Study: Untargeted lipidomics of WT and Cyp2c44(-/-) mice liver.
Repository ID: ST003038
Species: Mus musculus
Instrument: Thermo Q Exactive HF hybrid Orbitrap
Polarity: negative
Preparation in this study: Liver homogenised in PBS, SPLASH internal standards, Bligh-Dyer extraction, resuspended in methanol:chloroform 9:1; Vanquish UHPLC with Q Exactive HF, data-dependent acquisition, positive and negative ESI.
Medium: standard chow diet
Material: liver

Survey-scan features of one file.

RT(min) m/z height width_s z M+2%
7.71 621.5460 5.6e5 12 1 -
7.71 950.6363 4.9e5 4 1 -
7.71 663.4116 4.5e5 6 1 -
7.71 614.4462 4.4e5 7 - -
7.71 635.4513 4.3e5 15 - -
7.71 677.5000 4.1e5 11 - -
7.71 619.4213 4.0e5 8 - -
7.71 709.5984 2.8e5 13 - -
7.71 949.5307 2.8e5 6 - -
7.71 255.0877 2.6e5 6 - -
7.71 515.4243 2.5e5 4 - -
7.71 801.5499 2.4e5 13 - -
7.71 611.5253 2.1e5 22 - -
7.71 473.2829 2.1e5 9 - -
7.71 289.0933 2.1e5 6 - -
7.71 313.1664 1.8e5 5 - -
7.71 646.4725 1.6e5 14 - -
7.72 861.5145 1.1e6 4 1 13
7.72 886.5837 1.1e6 10 - -
7.72 876.4805 2.8e5 4 - -
7.74 887.5329 1.0e6 4 1 -
7.74 623.5609 2.2e5 13 1 -
7.76 923.5068 1.0e6 4 1 -
7.76 673.4098 1.0e6 4 - -
7.76 716.4254 9.0e5 5 - -
7.76 691.4029 6.3e5 4 - -
7.76 697.4176 3.9e5 10 1 -
7.76 717.5213 2.6e5 3 - -
7.76 725.4501 2.4e5 4 - -
7.76 639.4042 2.1e5 4 - -
7.76 709.4533 1.9e5 15 - -
7.76 269.2123 1.3e5 34 - -
7.76 223.1341 1.2e5 33 - -
7.76 200.1195 1.2e5 26 - -
7.76 301.2180 1.1e5 35 - -
7.76 285.2075 1.1e5 35 - -
7.77 767.4873 6.2e5 6 - -
7.77 623.4087 5.4e5 6 1 -
7.77 605.5119 1.5e5 10 - -
7.77 812.5069 1.5e5 7 - -
7.77 671.3938 1.4e5 8 - -
7.77 227.1291 1.1e5 33 - -
7.77 239.1291 1.0e5 33 - -
7.79 586.4514 8.9e5 6 1 -
7.79 776.4999 8.8e5 3 - -
7.79 648.4887 4.8e5 5 - -
7.79 746.4998 4.6e5 5 - -
7.79 536.3888 3.9e5 5 - -
7.79 679.5880 3.7e5 10 1 -
7.79 557.4577 3.1e5 17 1 -
7.79 409.3118 2.5e5 6 - -
7.79 817.5457 2.0e5 6 - -
7.79 256.2366 1.4e5 10 - -
7.79 229.1446 1.2e5 25 - -
7.81 397.3692 1.2e6 14 1 -
7.81 883.5541 6.8e5 6 1 -
7.81 774.5301 5.6e5 7 1 -
7.81 493.4632 5.5e5 6 1 -
7.81 587.4318 5.4e5 6 - -
7.81 575.5049 4.3e5 5 - -
7.81 730.5037 3.7e5 9 - -
7.81 301.2392 3.6e5 8 - -
7.81 829.4883 2.6e5 5 - -
7.81 495.4797 1.5e5 5 - -
7.83 850.5237 1.2e6 5 1 -
7.83 817.5041 9.1e5 6 1 -
7.83 645.5099 9.0e5 5 - -
7.83 311.2237 7.5e5 9 1 -
7.83 938.5927 7.0e5 5 - -
7.83 637.4668 2.0e5 7 - -
7.83 493.3727 2.0e5 12 - -
7.83 630.4763 2.0e5 6 - -
7.83 608.5345 1.7e5 10 - -
7.85 758.4771 1.2e6 11 1 -
7.85 563.5046 9.9e5 8 1 -
7.85 643.4364 8.5e5 4 - -
7.85 826.5243 8.2e5 8 1 19
7.85 638.4405 7.0e5 4 1 -
7.85 877.2163 7.0e5 4 1 -
7.85 523.4736 6.1e5 7 1 -
7.85 411.3849 5.0e5 8 1 -
7.85 636.4586 2.6e5 7 - -
7.85 964.6488 1.3e5 4 - -
7.85 809.5491 1.1e5 24 - -
7.87 840.5412 1.2e6 4 1 -
7.87 758.5347 6.4e5 6 1 -
7.87 747.5429 6.4e5 4 - -
7.87 581.5151 5.3e5 8 1 -
7.87 610.4459 4.4e5 4 - -
7.87 887.5063 3.6e5 4 - -
7.87 896.5970 3.5e5 14 1 -
7.87 577.4516 3.3e5 7 - -
7.87 204.8806 2.4e5 4 - -
7.87 852.4817 2.2e5 7 1 -
7.87 633.4076 2.1e5 4 - -
7.87 856.5695 1.6e5 7 - -
7.87 880.5733 1.4e5 12 - -
7.87 328.2370 1.2e5 41 - -
7.87 726.5050 1.1e5 4 - -
7.89 617.4208 1.2e6 4 1 -
7.89 607.3921 7.5e5 4 - -
7.89 804.4830 6.3e5 4 1 -
7.89 872.5960 4.6e5 11 1 -
7.89 860.5466 4.4e5 4 1 -
7.89 634.4105 3.5e5 6 - -
7.89 589.5206 2.0e5 5 - -
7.89 743.5087 1.2e5 4 - -
7.91 917.5396 1.3e6 5 1 -
7.91 756.5179 5.4e5 11 1 -
7.91 887.5856 5.4e5 6 - -
7.91 597.4363 1.3e5 4 - -
7.92 790.5028 8.1e5 5 1 -
7.92 845.5760 6.3e5 5 - -
7.92 727.5152 1.4e5 18 1 -
7.92 701.5002 1.1e5 14 - -
7.95 754.5041 1.1e6 6 1 -
7.95 924.5766 9.4e5 5 - -
7.95 586.4510 8.1e5 7 1 -
7.95 595.5309 6.2e5 7 1 -
7.95 908.5815 5.5e5 5 1 -
7.95 802.5035 4.7e5 6 1 -
7.95 505.4633 3.8e5 6 1 -
7.95 752.4884 3.5e5 6 - -
7.95 697.4175 3.5e5 6 - -
7.95 669.4951 2.8e5 6 - -
7.95 695.5107 2.6e5 7 1 -
7.95 727.4643 1.5e5 10 - -
7.95 543.4554 1.4e5 5 - -
7.95 866.5186 1.4e5 5 - -
7.96 607.4218 5.2e5 6 1 -
7.96 792.5194 4.6e5 6 - -
7.96 732.4621 2.2e5 8 - -
7.96 916.6278 1.9e5 6 - -
7.96 553.4844 1.8e5 6 - -
7.96 935.6370 1.5e5 6 - -
7.98 743.4897 1.0e6 4 1 -
7.98 916.5317 6.5e5 4 - -
7.98 745.5025 6.2e5 6 1 -
7.98 814.5188 4.6e5 5 - -
7.98 892.5316 4.6e5 4 1 -
7.98 838.5182 4.4e5 4 1 43
7.98 522.3934 4.1e5 3 - -
7.98 212.1372 4.0e5 6 - -
7.98 206.1372 3.1e5 3 - -
7.98 764.4875 2.9e5 6 1 -
7.98 609.5463 2.8e5 6 1 -
7.98 212.1437 2.4e5 8 - -
7.98 212.3880 1.9e5 8 - -
7.98 446.3771 1.3e5 4 - -
7.98 381.3379 1.3e5 7 - -
7.98 212.3945 1.1e5 7 - -
8.00 604.4616 1.1e6 4 1 -
8.00 820.5709 4.8e5 6 1 -
8.00 679.5152 3.4e5 8 - -
8.00 714.5091 2.5e5 7 - -
8.00 740.5228 1.2e5 6 - -
8.00 845.6406 1.0e5 4 - -
8.02 710.4766 6.9e5 6 1 -
8.02 647.4524 5.0e5 6 - -
8.02 631.4363 4.3e5 5 - -
8.02 870.5257 3.9e5 9 - -
8.02 1574.0472 1.3e5 8 1 55
8.04 942.5484 9.8e5 5 1 -
8.04 575.4316 9.5e5 5 1 -
8.04 864.5345 7.8e5 5 1 -
8.04 611.4681 7.3e5 5 1 -
8.04 218.6410 7.0e5 5 - -
8.04 895.5909 6.4e5 6 - -
8.04 218.6478 4.8e5 5 - -
8.04 218.8917 3.8e5 5 - -
8.04 1599.0630 3.7e5 8 - -
8.04 592.5394 2.4e5 8 - -
8.04 581.5514 2.4e5 7 1 -
8.04 920.6022 1.6e5 5 - -
8.04 891.5548 1.6e5 6 - -
8.06 591.5358 3.8e5 9 - -
8.06 630.4775 3.0e5 5 - -
8.06 653.4991 1.7e5 7 - -
8.06 300.9640 1.7e5 14 - -
8.06 649.6123 1.6e5 19 - -
8.06 740.4884 1.5e5 9 - -
8.06 884.5848 1.4e5 7 - -
8.06 680.5195 1.4e5 8 - -
8.06 293.2126 1.1e5 8 - -
8.08 1590.0549 9.3e5 5 1 -
8.08 812.5478 8.0e5 9 1 18
8.08 951.2338 5.0e5 5 - -
8.08 952.2349 4.8e5 5 - -
8.08 713.4498 2.8e5 8 - -
8.08 499.3799 1.6e5 6 - -
8.08 793.6563 1.3e5 27 - -
8.08 723.6131 1.2e5 14 - -
8.08 693.4514 1.0e5 8 - -
8.10 551.5050 1.2e6 4 1 -
8.10 1540.0395 1.1e6 4 1 -
8.10 1587.0480 9.6e5 3 1 -
8.10 635.5621 9.2e5 9 1 -
8.10 523.5099 8.3e5 4 1 -
8.10 605.5513 6.9e5 12 - -
8.10 797.5356 6.7e5 6 - -
8.10 697.4540 5.1e5 4 1 -
8.10 828.4804 4.9e5 4 1 -
8.10 1564.0391 4.6e5 7 1 -
8.10 845.5182 4.4e5 4 - -
8.10 727.4645 3.2e5 4 1 -
8.10 621.4372 2.9e5 6 - -
8.10 563.5043 2.6e5 7 - -
8.10 707.6191 1.7e5 9 1 -
8.10 818.6929 1.6e5 8 - -
8.10 665.6066 1.3e5 11 - -
8.10 890.5549 1.3e5 6 - -
8.10 705.6404 1.3e5 16 - -
8.10 675.5938 1.2e5 10 - -
8.10 681.6016 1.2e5 18 - -
8.12 794.5057 1.0e6 7 - -
8.12 201.6256 6.0e5 4 - -
8.12 1595.0164 5.2e5 7 1 -
8.12 201.6317 3.6e5 4 - -
8.12 719.4672 2.9e5 4 - -
8.12 647.5980 2.3e5 16 - -
8.12 201.8824 1.7e5 4 - -
8.12 733.6363 1.1e5 27 - -
8.13 1592.0706 1.3e6 3 1 50
8.13 1566.0549 7.1e5 9 1 -
8.13 1574.0237 5.6e5 5 - -
8.13 343.2283 5.0e5 7 1 -
8.13 830.5334 4.5e5 8 1 -
8.13 772.4900 3.9e5 3 - -
8.13 721.6352 3.5e5 5 1 -
8.13 649.5776 2.4e5 16 - -
8.13 559.4722 1.5e5 16 - -
8.13 679.6209 1.1e5 12 - -
8.13 807.6723 1.1e5 12 - -
8.13 594.5180 1.1e5 7 - -
8.13 519.4784 1.1e5 7 - -
8.15 212.6411 5.2e5 4 - -
8.15 608.5705 5.2e5 4 - -
8.15 918.5473 4.5e5 6 1 -
8.15 840.5314 3.9e5 7 - -
8.15 617.5513 3.8e5 3 1 -
8.15 212.6476 3.4e5 4 - -
8.15 834.5658 2.7e5 6 - -
8.15 926.5904 1.8e5 8 - -
8.15 944.6037 1.8e5 6 - -
8.15 749.6299 1.5e5 16 1 -
8.15 593.5511 1.4e5 16 - -
8.17 425.4006 6.8e5 9 1 -
8.17 699.5218 2.6e5 5 - -
8.17 300.9678 2.5e5 4 - -
8.19 1580.0922 1.3e6 5 1 98
8.19 214.3806 9.0e5 5 2 -
8.19 1556.0923 6.4e5 5 1 49
8.19 214.3872 6.4e5 5 - -
8.19 214.6314 4.5e5 5 - -
8.19 206.1372 4.2e5 5 - -
8.19 220.8843 3.6e5 6 - -
8.19 206.1434 3.1e5 6 - -
8.19 200.1373 3.1e5 7 - -
8.19 214.6380 3.0e5 5 - -
8.19 220.8911 2.4e5 6 - -
8.19 868.5303 2.2e5 7 1 -
8.19 200.1433 2.2e5 7 - -
8.19 221.1351 1.9e5 6 - -
8.19 206.3881 1.9e5 9 - -
8.19 824.9799 1.8e5 9 - -
8.19 206.3941 1.5e5 8 - -
8.19 650.5796 1.5e5 16 - -
8.19 200.3881 1.4e5 7 - -
8.19 221.1417 1.1e5 5 - -
8.21 794.5340 1.0e6 6 - -
8.21 1516.0390 5.6e5 6 1 -
8.21 695.4667 5.1e5 6 1 -
8.21 1409.0609 4.5e5 5 - -
8.21 535.5102 3.8e5 6 1 -
8.21 815.5260 2.8e5 8 - -
8.21 606.5556 2.7e5 12 - -
8.21 602.4834 2.5e5 5 1 -
8.21 319.2284 2.2e5 8 - -
8.21 791.5361 1.2e5 9 - -
8.21 701.5358 1.2e5 6 - -
8.23 295.2284 1.1e6 6 1 -
8.23 676.5238 1.0e6 5 - -
8.23 909.5503 9.4e5 6 1 13
8.23 1518.0531 7.8e5 5 1 47
8.23 206.6409 7.2e5 5 - -
8.23 1542.0543 6.3e5 8 1 -
8.23 623.5617 4.9e5 5 1 -
8.23 780.5218 4.1e5 5 1 -
8.23 677.6075 3.7e5 7 - -
8.23 693.6035 3.2e5 25 1 -
8.23 565.5191 3.0e5 6 - -
8.23 817.5355 2.6e5 4 - -
8.23 860.5796 2.6e5 3 - -
8.23 633.5815 2.2e5 5 - -
8.23 300.9605 1.8e5 9 - -
8.23 631.5657 1.8e5 4 - -
8.23 740.5223 1.7e5 7 - -
8.23 709.4534 1.6e5 6 - -
8.23 847.5512 1.6e5 7 - -
8.23 735.6519 1.5e5 7 - -
8.23 777.6612 1.2e5 23 - -
8.23 405.3012 1.2e5 9 - -
8.23 779.4893 1.1e5 6 - -
8.25 895.5393 6.4e5 4 1 -
8.25 1564.0587 5.8e5 3 1 -
8.25 439.4161 5.2e5 7 1 -
8.25 733.4814 4.7e5 4 - -
8.25 663.5940 3.6e5 4 1 -
8.25 686.4772 3.3e5 4 - -
8.25 637.5765 2.9e5 4 1 -
8.25 691.6248 2.3e5 3 - -
8.25 744.4989 2.1e5 8 - -
8.25 703.6253 1.5e5 6 - -
8.26 619.5671 1.2e6 3 1 -
8.26 621.5819 8.6e5 4 1 -
8.26 1588.0610 5.4e5 4 1 62
8.26 585.3291 2.7e5 3 - -
8.26 1554.0636 2.7e5 10 - -
8.26 805.5221 1.2e5 3 - -
8.28 212.6413 1.1e6 8 - -
8.28 773.5344 9.8e5 8 - -
8.28 850.6582 8.5e5 6 1 -
8.28 850.6378 6.7e5 6 1 -
8.28 840.5332 6.1e5 8 1 -
8.28 918.5484 5.9e5 7 - -
8.28 212.8919 5.5e5 8 - -
8.28 850.6865 3.7e5 6 1 -
8.30 851.0364 4.0e5 6 - -
8.32 1542.0533 7.2e5 5 1 -
8.32 212.6478 6.2e5 8 - -
8.32 851.4875 3.9e5 6 - -
8.32 212.8985 3.1e5 6 - -
8.32 1551.0607 1.4e5 7 1 -
8.34 902.5927 9.8e5 5 1 -
8.34 549.5257 8.2e5 7 1 -
8.34 579.5358 7.8e5 5 1 -
8.34 1568.0717 7.7e5 8 1 -
8.34 1594.1021 3.7e5 7 1 98
8.34 719.4658 3.5e5 6 - -
8.34 821.5177 2.4e5 5 - -
8.36 771.5190 1.3e6 5 1 -
8.36 602.4823 1.2e6 4 1 -
8.36 838.5618 1.0e6 4 1 -
8.36 677.6081 5.6e5 5 1 -
8.36 897.5504 5.5e5 5 1 -
8.36 724.4929 4.4e5 4 1 -
8.36 836.5823 4.0e5 6 - -
8.36 824.5463 3.7e5 5 - -
8.36 619.5668 3.0e5 6 - -
8.36 782.5351 2.5e5 6 - -
8.36 439.4160 2.3e5 6 - -
8.36 810.5653 2.3e5 5 - -
8.36 920.5589 2.2e5 6 - -
8.36 663.5937 2.2e5 6 - -
8.36 647.5973 1.5e5 4 - -
8.36 744.4989 1.4e5 5 - -
8.36 735.6516 1.3e5 8 - -
8.36 719.6572 1.2e5 5 - -
8.36 651.5926 1.1e5 4 - -
8.36 665.6070 1.1e5 5 - -
8.36 705.6408 1.1e5 4 - -
8.38 894.5470 7.0e5 6 1 -
8.38 832.5081 4.0e5 7 - -
8.38 213.1438 2.7e5 10 - -
8.38 213.1503 2.1e5 9 - -
8.38 563.5415 1.9e5 5 - -
8.38 213.3955 1.4e5 6 - -
8.38 846.4204 1.2e5 9 - -
8.38 853.0391 1.2e5 8 - -
8.40 206.6412 9.4e5 6 2 -
8.40 206.6474 6.7e5 6 - -
8.40 820.6856 5.5e5 5 - -
8.40 206.8918 4.5e5 6 - -
8.40 206.8981 3.3e5 6 - -
8.40 593.5517 1.0e5 6 - -
8.42 740.5472 1.2e6 5 1 -
8.42 818.5349 8.2e5 5 1 -
8.44 1552.0381 1.2e6 4 1 53
8.44 1584.1228 7.1e5 5 1 -
8.44 1494.0568 6.6e5 4 1 -
8.44 757.3064 3.9e5 6 - -
8.44 832.5502 2.2e5 7 - -
8.44 1582.0896 2.0e5 6 1 -
8.44 695.4670 1.8e5 5 - -
8.44 876.5012 1.5e5 5 - -
8.44 649.6141 1.5e5 9 - -
8.44 869.5576 1.3e5 8 - -
8.44 928.6091 1.3e5 7 - -
8.46 848.5439 6.3e5 4 - -
8.46 796.5133 2.5e5 5 - -
8.46 862.5971 1.3e5 6 - -
8.48 794.5352 7.1e5 5 - -
8.48 200.6412 6.2e5 7 - -
8.48 200.6471 4.1e5 7 2 -
8.48 1505.1336 3.8e5 5 - -
8.48 200.8919 2.9e5 6 - -
8.48 870.5487 2.8e5 7 - -
8.48 200.8979 2.0e5 5 - -
8.50 580.4944 7.7e5 5 1 -
8.50 793.5347 1.3e5 6 - -
